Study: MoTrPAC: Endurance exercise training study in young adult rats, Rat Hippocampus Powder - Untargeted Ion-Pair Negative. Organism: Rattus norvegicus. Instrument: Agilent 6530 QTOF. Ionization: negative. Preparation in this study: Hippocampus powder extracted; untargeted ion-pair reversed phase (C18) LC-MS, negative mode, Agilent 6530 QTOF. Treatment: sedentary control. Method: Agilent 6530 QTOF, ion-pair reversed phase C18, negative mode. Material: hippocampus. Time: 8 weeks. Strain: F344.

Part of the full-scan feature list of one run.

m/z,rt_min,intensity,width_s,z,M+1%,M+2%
805.051,13.26,2.0e3,12,-,-,-
727.041,13.26,2.0e3,7,-,-,-
737.050,13.26,1.9e3,10,-,-,-
767.046,13.26,1.9e3,13,-,-,-
609.027,13.26,1.8e3,39,-,-,-
597.026,13.26,1.8e3,9,-,-,-
823.050,13.26,1.8e3,10,-,-,-
859.043,13.26,1.6e3,19,-,-,-
605.029,13.26,1.5e3,18,-,-,-
603.033,13.26,1.5e3,16,-,-,-
877.045,13.26,1.5e3,20,-,-,-
887.044,13.26,1.4e3,14,-,-,-
871.047,13.26,1.4e3,6,-,-,-
790.057,13.26,1.2e3,7,-,-,-
830.056,13.26,1.2e3,15,-,-,-
915.047,13.26,1.1e3,8,-,-,-
797.047,13.28,2.0e3,17,-,-,-
707.042,13.28,1.8e3,29,-,-,-
951.060,13.28,1.1e3,7,-,-,-
531.028,13.30,1.5e3,8,-,-,-
849.040,13.30,1.3e3,6,-,-,-
905.039,13.30,1.3e3,22,-,-,-
947.063,13.30,1.1e3,6,-,-,-
925.062,13.30,1.1e3,5,-,-,-
633.032,13.31,2.4e3,31,-,-,-
661.035,13.31,2.2e3,39,-,-,-
719.041,13.31,2.2e3,22,1,63,-
599.016,13.31,1.7e3,11,-,-,-
893.045,13.31,1.6e3,22,-,-,-
621.040,13.31,1.6e3,27,-,-,-
666.040,13.31,1.4e3,15,-,-,-
100.934,13.31,1.4e3,9,-,-,-
984.999,13.31,1.3e3,7,-,-,-
673.039,13.33,2.2e3,31,-,-,-
851.045,13.33,2.2e3,14,-,-,-
649.031,13.33,2.0e3,18,-,-,-
819.039,13.33,1.8e3,11,-,-,-
511.017,13.33,1.4e3,67,-,-,-
609.043,13.33,1.4e3,32,-,-,-
675.034,13.35,2.5e3,40,1,47,-
472.003,13.35,2.3e3,13,-,-,-
805.040,13.35,2.2e3,16,-,-,-
829.045,13.35,2.1e3,7,-,-,-
785.041,13.35,1.9e3,8,-,-,-
668.051,13.35,1.6e3,12,-,-,-
650.024,13.35,1.3e3,35,-,-,-
870.054,13.35,1.1e3,22,-,-,-
718.037,13.35,1.1e3,5,-,-,-
696.024,13.35,1.1e3,7,-,-,-
655.031,13.36,2.3e3,34,-,-,-
743.045,13.36,2.1e3,32,-,-,-
827.036,13.36,2.0e3,10,-,-,-
659.036,13.36,2.0e3,52,-,-,-
607.032,13.36,1.9e3,30,-,-,-
861.043,13.36,1.8e3,13,-,-,-
929.056,13.36,1.5e3,26,-,-,-
941.057,13.36,1.1e3,22,-,-,-
602.033,13.36,1.0e3,14,-,-,-
691.041,13.38,2.6e3,39,1,51,-
835.046,13.38,2.2e3,17,-,-,-
749.048,13.38,2.1e3,55,1,60,107
783.048,13.38,1.8e3,23,-,-,-
933.058,13.38,1.3e3,4,-,-,-
902.065,13.38,1.3e3,9,-,-,-
577.026,13.38,1.1e3,11,-,-,-
643.031,13.40,2.0e3,25,1,57,-
593.025,13.40,1.9e3,28,-,-,-
625.036,13.40,1.9e3,12,-,-,-
629.034,13.40,1.8e3,41,-,-,-
901.051,13.40,1.8e3,7,-,-,-
662.035,13.40,1.3e3,22,-,-,-
579.026,13.40,1.3e3,24,-,-,-
573.032,13.40,1.2e3,14,-,-,-
545.019,13.40,1.2e3,31,-,-,-
513.994,13.40,1.1e3,16,-,-,-
947.080,13.40,1.1e3,13,-,-,-
654.045,13.40,1.1e3,11,-,-,-
537.023,13.40,1.1e3,16,-,-,-
753.044,13.41,2.5e3,20,-,-,-
865.056,13.41,2.2e3,36,-,-,-
613.024,13.41,2.1e3,17,-,-,-
639.030,13.41,2.0e3,20,-,-,-
875.055,13.41,1.9e3,35,-,-,-
615.037,13.41,1.9e3,35,-,-,-
679.034,13.41,1.9e3,6,-,-,-
891.058,13.41,1.8e3,11,-,-,-
605.020,13.41,1.7e3,10,-,-,-
897.054,13.41,1.6e3,23,-,-,-
585.017,13.41,1.4e3,20,-,-,-
862.050,13.41,1.3e3,6,-,-,-
589.027,13.41,1.3e3,25,1,47,110
660.035,13.41,1.3e3,20,-,-,-
848.052,13.41,1.2e3,9,-,-,-
814.052,13.41,1.1e3,19,-,-,-
115.921,13.41,1.0e3,29,-,-,-
961.047,13.41,1.0e3,21,-,-,-
713.041,13.43,2.4e3,17,-,-,-
514.284,13.43,2.3e3,7,-,-,-
673.034,13.43,2.2e3,12,-,-,-
719.048,13.43,2.1e3,8,-,-,-
699.038,13.43,2.1e3,28,1,59,100
881.054,13.43,1.9e3,23,-,-,-
849.052,13.43,1.9e3,10,1,53,-
390.000,13.43,1.6e3,41,-,-,-
911.069,13.43,1.5e3,7,-,-,-
581.029,13.43,1.5e3,21,-,-,-
935.052,13.43,1.4e3,12,-,-,-
696.036,13.43,1.3e3,11,-,-,-
770.058,13.43,1.2e3,9,-,-,-
563.027,13.43,1.1e3,14,-,-,-
658.033,13.43,1.1e3,8,-,-,-
797.051,13.45,2.7e3,35,-,-,-
725.041,13.45,2.5e3,43,-,-,-
761.048,13.45,2.4e3,27,-,-,-
799.049,13.45,2.3e3,49,1,63,-
717.043,13.45,2.2e3,24,-,-,-
619.022,13.45,2.2e3,29,-,-,-
587.020,13.45,2.1e3,15,-,-,-
855.049,13.45,2.0e3,14,1,46,-
671.033,13.45,2.0e3,23,-,-,-
667.034,13.45,2.0e3,41,-,-,-
867.060,13.45,2.0e3,33,-,-,-
869.052,13.45,1.9e3,23,-,-,-
458.239,13.45,1.8e3,5,-,-,-
837.046,13.45,1.8e3,23,-,-,-
913.062,13.45,1.5e3,32,-,-,-
670.030,13.45,1.5e3,16,-,-,-
911.048,13.45,1.5e3,29,-,-,-
905.055,13.45,1.4e3,18,-,-,-
931.066,13.45,1.4e3,18,-,-,-
760.031,13.45,1.3e3,13,-,-,-
826.035,13.45,1.2e3,19,-,-,-
854.041,13.45,1.1e3,7,-,-,-
652.027,13.45,1.1e3,11,-,-,-
814.036,13.45,1.0e3,11,-,-,-
598.037,13.45,1.0e3,9,-,-,-
872.052,13.45,1.0e3,12,-,-,-
555.353,13.46,3.0e3,6,1,28,-
791.043,13.46,2.9e3,40,-,-,-
689.039,13.46,2.7e3,39,-,-,-
781.050,13.46,2.5e3,12,-,-,-
821.047,13.46,2.4e3,11,-,-,-
679.045,13.46,2.2e3,4,-,-,-
745.045,13.46,2.1e3,16,1,57,-
647.034,13.46,2.1e3,50,-,-,-
631.025,13.46,2.1e3,44,-,-,-
599.022,13.46,1.7e3,11,-,-,-
919.046,13.46,1.7e3,17,-,-,-
923.059,13.46,1.7e3,19,-,-,-
648.031,13.46,1.5e3,16,-,-,-
921.058,13.46,1.4e3,32,-,-,-
636.030,13.46,1.3e3,9,-,-,-
664.030,13.46,1.2e3,11,-,-,-
838.037,13.46,1.2e3,7,-,-,-
567.018,13.46,1.1e3,19,-,-,-
523.004,13.46,1.1e3,13,-,-,-
537.344,13.46,1.1e3,8,-,-,-
399.322,13.46,1.1e3,17,-,-,-
977.067,13.46,1.0e3,11,-,-,-
896.068,13.46,1.0e3,10,-,-,-
785.052,13.48,2.9e3,31,1,48,-
316.921,13.48,2.7e3,26,-,-,-
813.044,13.48,2.6e3,18,-,-,-
723.042,13.48,2.3e3,36,-,-,-
687.038,13.48,2.3e3,35,-,-,-
751.044,13.48,2.3e3,14,-,-,-
731.036,13.48,2.2e3,46,-,-,-
831.047,13.48,2.1e3,12,-,-,-
863.050,13.48,2.1e3,22,1,67,-
703.040,13.48,2.0e3,50,-,-,-
789.041,13.48,2.0e3,15,-,-,-
623.028,13.48,2.0e3,14,-,-,-
469.029,13.48,2.0e3,58,-,-,-
845.056,13.48,1.9e3,34,-,-,-
631.037,13.48,1.9e3,7,-,-,-
641.031,13.48,1.8e3,55,-,-,-
899.059,13.48,1.7e3,13,-,-,-
581.019,13.48,1.6e3,6,-,-,-
676.039,13.48,1.6e3,18,-,-,-
611.027,13.48,1.6e3,26,-,-,-
708.035,13.48,1.6e3,26,-,-,-
909.065,13.48,1.5e3,14,-,-,-
698.045,13.48,1.4e3,17,-,-,-
927.056,13.48,1.4e3,16,-,-,-
646.033,13.48,1.3e3,13,-,-,-
915.060,13.48,1.2e3,22,-,-,-
943.063,13.48,1.1e3,36,-,-,-
876.065,13.48,1.1e3,16,-,-,-
949.064,13.48,1.0e3,19,-,-,-
761.040,13.50,2.8e3,26,-,-,-
755.052,13.50,2.8e3,8,1,64,100
817.049,13.50,2.7e3,19,1,53,92
715.037,13.50,2.6e3,51,-,-,-
713.033,13.50,2.3e3,29,-,-,-
855.059,13.50,2.3e3,9,-,-,-
833.049,13.50,2.3e3,43,-,-,-
705.041,13.50,2.1e3,27,-,-,-
857.044,13.50,2.0e3,28,1,59,88
763.049,13.50,1.8e3,10,-,-,-
790.051,13.50,1.7e3,47,-,-,-
